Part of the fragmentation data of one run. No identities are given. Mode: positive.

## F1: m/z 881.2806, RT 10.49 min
m/z, intensité
116.0545, 104
128.1403, 37
172.1141, 191
173.1174, 32
174.1161, 40
268.0277, 44
286.0367, 40
471.1060, 999
472.1077, 309
473.1018, 628
474.1060, 240
475.0978, 166
476.1091, 39
879.6368, 26

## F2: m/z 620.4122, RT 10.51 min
m/z, intensité
226.9559, 22
617.3920, 24
617.4742, 30
617.9502, 15
618.3472, 19
620.4098, 999

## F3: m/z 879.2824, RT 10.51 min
m/z, intensité
116.0537, 43
172.1147, 185
208.0801, 30
226.9522, 24
268.0255, 35
286.0392, 40
288.0306, 24
330.0342, 25
471.1041, 999
472.1085, 345
473.1024, 623
474.1070, 241
475.1007, 91
476.0922, 30

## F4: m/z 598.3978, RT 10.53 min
m/z, intensité
265.1620, 36
465.2095, 23
595.5041, 24
598.3984, 999

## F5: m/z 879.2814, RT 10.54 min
m/z, intensité
116.0541, 57
172.1184, 151
268.0179, 34
286.0309, 119
287.9854, 28
288.0233, 36
395.1606, 42
471.1031, 999
472.0396, 38
472.1080, 260
473.1028, 547
474.1063, 164
475.0892, 65
475.1193, 58

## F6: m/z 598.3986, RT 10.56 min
m/z, intensité
111.1245, 18
158.9631, 15
226.9469, 33
469.7486, 18
473.3156, 17
521.3131, 17
598.3969, 999

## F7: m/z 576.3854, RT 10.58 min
m/z, intensité
134.0902, 23
220.9354, 27
226.9511, 21
240.9215, 15
311.1053, 20
322.8606, 21
348.8971, 15
374.8466, 27
392.8622, 25
545.2515, 24
573.4232, 36
574.0521, 19
574.4323, 33
576.3837, 999

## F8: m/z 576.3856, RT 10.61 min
m/z, intensité
240.9144, 18
311.1086, 19
441.2976, 11
516.8077, 14
565.8849, 15
573.3357, 17
573.4373, 12
573.9154, 12
574.4567, 15
574.7063, 17
576.3839, 999

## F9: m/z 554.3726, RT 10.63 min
m/z, intensité
240.9219, 17
270.2805, 23
473.0212, 31
527.9998, 24
554.3714, 999

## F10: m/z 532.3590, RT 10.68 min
m/z, intensité
259.9358, 39
329.2392, 68
330.2502, 27
429.3342, 46
465.2220, 101
510.5442, 43
511.0206, 43
529.4834, 30
530.4148, 36
532.3608, 999

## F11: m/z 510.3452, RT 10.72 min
m/z, intensité
172.1155, 17
184.1157, 17
381.1949, 22
413.2896, 23
507.3633, 36
508.3684, 50
508.5570, 20
510.3434, 999

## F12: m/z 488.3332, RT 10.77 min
m/z, intensité
158.9663, 24
216.9227, 43
220.9364, 35
226.9513, 24
240.9232, 62
335.1996, 36
352.8857, 30
376.8966, 31
398.8661, 29
448.3731, 36
485.3538, 43
485.4150, 38
488.3319, 999

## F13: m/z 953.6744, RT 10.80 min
m/z, intensité
226.9565, 42
280.3076, 60
329.2497, 99
637.1442, 45
685.3461, 61
882.5035, 51
949.5189, 38
949.6873, 58
950.5848, 38
950.6769, 57
953.6739, 999

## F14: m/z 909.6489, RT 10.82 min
m/z, intensité
226.9474, 122
287.0063, 66
329.2327, 52
430.9101, 41
433.3049, 68
519.2700, 49
522.5659, 39
600.2835, 60
672.3928, 59
820.7780, 44
841.9155, 37
906.6406, 59
907.4919, 37
909.6501, 999

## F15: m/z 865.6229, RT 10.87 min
m/z, intensité
184.0734, 24
390.8534, 25
392.2662, 29
800.4989, 19
863.5182, 40
865.6188, 999

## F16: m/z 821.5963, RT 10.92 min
m/z, intensité
184.0759, 27
399.2237, 23
698.7651, 35
753.5342, 33
753.5781, 38
754.5399, 42
765.5951, 28
808.2930, 36
819.4810, 40
821.5935, 999

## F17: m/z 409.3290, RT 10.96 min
m/z, intensité
154.9396, 36
332.8372, 52
371.1403, 35
407.3221, 52
409.3296, 999

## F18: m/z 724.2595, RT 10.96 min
m/z, intensité
359.0481, 42
399.0718, 42
417.1139, 37
627.1658, 79
667.1975, 157
668.1950, 91
669.1990, 89
670.1943, 67
683.2316, 999
684.2340, 561
685.2333, 706
686.2327, 232
687.2350, 46
724.2610, 346

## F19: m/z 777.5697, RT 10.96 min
m/z, intensité
184.0719, 57
265.1686, 42
393.3031, 38
413.2751, 37
466.5169, 40
504.7686, 45
583.8118, 41
597.4713, 54
643.2822, 49
684.7779, 72
777.5714, 999

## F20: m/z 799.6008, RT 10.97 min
m/z, intensité
171.0096, 29
184.0684, 46
226.9567, 49
301.1432, 201
368.7498, 38
372.7051, 36
409.3238, 173
410.3361, 181
411.3389, 32
413.2673, 999
414.2696, 188
415.2681, 48
734.5426, 37
797.5158, 27

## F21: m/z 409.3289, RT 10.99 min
m/z, intensité
147.1174, 58
258.1624, 44
360.1509, 44
366.1401, 44
368.6524, 34
406.8348, 48
409.3284, 999

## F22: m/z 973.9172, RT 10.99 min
m/z, intensité
621.2911, 35
643.2925, 999
644.2966, 343
645.2988, 121
646.2914, 51
661.3115, 23
677.1964, 24
683.2325, 130
684.2302, 60
685.2290, 85
686.2296, 39
687.2446, 27
971.5654, 48
973.9158, 65

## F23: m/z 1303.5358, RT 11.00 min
m/z, intensité
463.5579, 76
643.2905, 222
644.2998, 156
666.9165, 65
683.2322, 999
683.4174, 60
684.2339, 348
685.2346, 679
685.4512, 61
686.2319, 300
687.2320, 105
915.2260, 84
1263.5708, 162
1303.5409, 861

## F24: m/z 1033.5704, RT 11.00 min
m/z, intensité
301.1406, 93
409.3217, 70
410.3273, 39
413.2664, 717
413.3473, 43
414.2687, 186
415.2752, 83
416.2856, 39
643.2898, 999
644.2969, 499
645.2947, 149
661.3174, 62
1029.6152, 45
1033.5651, 106

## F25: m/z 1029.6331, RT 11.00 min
m/z, intensité
301.1423, 34
409.3290, 65
410.3156, 38
413.2676, 474
414.2711, 141
415.2692, 20
643.2922, 999
644.2975, 446
645.2968, 123
646.3021, 25
661.2972, 52
753.2314, 26
753.5603, 22

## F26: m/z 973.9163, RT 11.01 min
m/z, intensité
226.9509, 62
352.9039, 50
643.2939, 999
644.3008, 424
645.2910, 139
646.3071, 50
661.2940, 73
683.2326, 158
684.2383, 120
740.9109, 50
774.2101, 55
971.5627, 102
971.7720, 55
973.9043, 82

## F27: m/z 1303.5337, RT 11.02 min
m/z, intensité
265.9626, 58
643.2874, 121
644.2798, 51
645.2806, 51
667.2194, 69
683.2330, 999
683.4633, 59
684.2344, 527
685.2299, 442
686.2307, 116
687.2256, 45
701.2295, 60
902.9222, 61
1303.5308, 635

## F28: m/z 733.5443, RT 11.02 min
m/z, intensité
184.0733, 96
226.9584, 41
643.2820, 44
730.5706, 25
733.5427, 999

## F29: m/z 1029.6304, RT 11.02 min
m/z, intensité
216.9182, 43
226.9541, 47
301.1451, 172
400.2643, 45
409.3293, 44
410.3292, 52
413.2663, 518
414.2742, 59
642.8126, 39
643.2907, 999
644.2979, 170
645.2922, 83
661.3080, 45
753.5607, 67

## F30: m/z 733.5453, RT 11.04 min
m/z, intensité
184.0769, 135
226.9646, 53
401.2025, 50
453.2751, 49
643.2978, 52
682.7603, 50
698.9955, 55
731.4756, 41
731.6058, 37
733.5427, 999

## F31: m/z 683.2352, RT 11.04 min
m/z, intensité
294.9420, 82
399.0782, 76
539.5252, 68
643.2886, 999
644.2910, 355
663.2579, 383
663.7579, 266
664.2585, 235
664.7701, 134
665.2498, 70
667.2148, 70
673.2635, 81
679.5333, 102
683.2397, 143

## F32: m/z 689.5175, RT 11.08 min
m/z, intensité
184.0733, 18
216.9176, 48
226.9571, 36
299.2556, 17
387.1359, 27
551.5047, 41
612.3240, 27
614.2891, 28
645.3091, 40
688.0000, 20
689.5175, 999

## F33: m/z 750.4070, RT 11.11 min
m/z, intensité
184.0731, 68
412.8332, 75
413.2718, 103
474.0811, 50
630.8064, 50
643.2859, 98
695.3655, 82
709.3791, 999
709.5059, 60
710.3823, 456
711.3848, 770
712.3794, 313
713.3768, 125
731.1884, 56

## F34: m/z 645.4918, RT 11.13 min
m/z, intensité
240.9174, 23
398.8696, 30
467.8584, 41
603.8588, 28
641.6418, 40
643.2867, 120
645.4919, 999

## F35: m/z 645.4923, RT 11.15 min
m/z, intensité
471.1203, 89
512.8929, 89
577.8262, 82
641.7427, 79
642.9285, 60
643.2755, 98
643.3937, 76
645.4893, 999

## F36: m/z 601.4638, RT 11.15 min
m/z, intensité
598.8957, 93
601.4652, 999

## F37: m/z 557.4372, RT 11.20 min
m/z, intensité
218.9210, 51
226.9491, 129
292.8949, 75
352.8880, 50
376.8987, 58
420.8901, 52
444.8846, 57
554.3464, 57
554.8943, 100
555.3331, 119
557.4339, 999

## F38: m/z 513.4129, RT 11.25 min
m/z, intensité
242.9267, 64
262.9072, 55
379.9093, 47
413.2783, 72
471.0977, 86
510.8261, 55
513.4147, 999

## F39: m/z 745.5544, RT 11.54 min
m/z, intensité
158.9624, 41
226.9511, 42
650.2176, 54
664.7399, 55
670.7267, 56
686.9962, 58
693.3350, 88
709.3804, 999
710.3770, 139
741.5437, 70
742.4245, 41
742.5455, 106
743.5297, 122
745.5461, 121

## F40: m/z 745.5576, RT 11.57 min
m/z, intensité
184.0764, 60
226.9479, 152
265.9745, 100
322.8886, 76
344.6521, 83
568.2816, 75
617.2060, 78
653.3057, 54
693.3513, 74
709.3799, 999
710.3787, 163
742.5461, 67
743.5577, 189
745.5563, 152

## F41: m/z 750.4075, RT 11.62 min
m/z, intensité
226.9515, 38
314.2700, 44
497.3143, 41
653.3207, 38
655.3226, 41
694.3486, 52
695.4772, 38
696.3251, 37
709.3786, 999
710.3821, 611
711.3835, 669
712.3812, 147
713.3842, 103
750.4004, 51

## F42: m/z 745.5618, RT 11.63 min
m/z, intensité
158.9585, 71
184.0692, 60
539.4528, 86
578.5552, 60
683.5158, 56
684.7665, 57
693.3486, 90
709.3773, 999
710.3793, 206
741.5120, 92
743.5361, 157
745.5588, 87

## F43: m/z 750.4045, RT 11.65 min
m/z, intensité
200.9682, 25
313.2792, 30
497.3152, 33
653.3282, 31
656.3577, 27
693.3518, 71
694.3522, 50
695.3514, 58
709.3775, 999
710.3839, 469
711.3770, 553
712.3801, 194
713.3688, 63
747.4433, 30

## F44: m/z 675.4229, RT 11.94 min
m/z, intensité
158.9620, 31
226.9467, 62
401.9387, 31
402.9289, 37
419.1779, 38
469.9181, 43
471.1046, 52
473.1082, 47
541.3453, 26
594.6823, 37
607.8150, 31
672.4708, 28
675.4216, 999

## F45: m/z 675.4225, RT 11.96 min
m/z, intensité
129.9861, 30
158.9632, 26
200.9478, 28
226.9466, 27
265.9609, 38
430.9089, 26
469.9166, 26
471.1166, 39
673.4657, 22
675.4217, 999

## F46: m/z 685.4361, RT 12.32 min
m/z, intensité
158.9689, 86
226.9520, 114
343.9424, 79
616.5000, 54
617.5480, 79
619.5225, 92
620.5158, 210
685.4336, 999

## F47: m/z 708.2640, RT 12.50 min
m/z, intensité
299.0242, 48
433.1200, 49
651.2048, 239
652.2088, 57
653.2043, 115
667.2363, 999
667.7361, 223
668.2379, 571
668.7372, 269
669.2319, 548
669.7366, 70
670.2326, 133
671.2222, 91
708.2612, 231

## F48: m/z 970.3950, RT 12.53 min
m/z, intensité
226.9527, 166
362.9251, 102
430.9128, 235
566.8729, 90
667.2324, 999
667.7357, 870
668.2354, 969
668.7368, 768
669.2370, 514
669.7373, 363
670.2313, 147
676.7516, 144
677.2333, 103
838.8277, 123

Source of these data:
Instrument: maXis
Time: month 3 (visit 3)
Clinical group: chronic periodontitis
Method: C18 reversed-phase UPLC, maXis Q-TOF, positive ESI
Dataset: Periodontitis
Tags: periodontitis
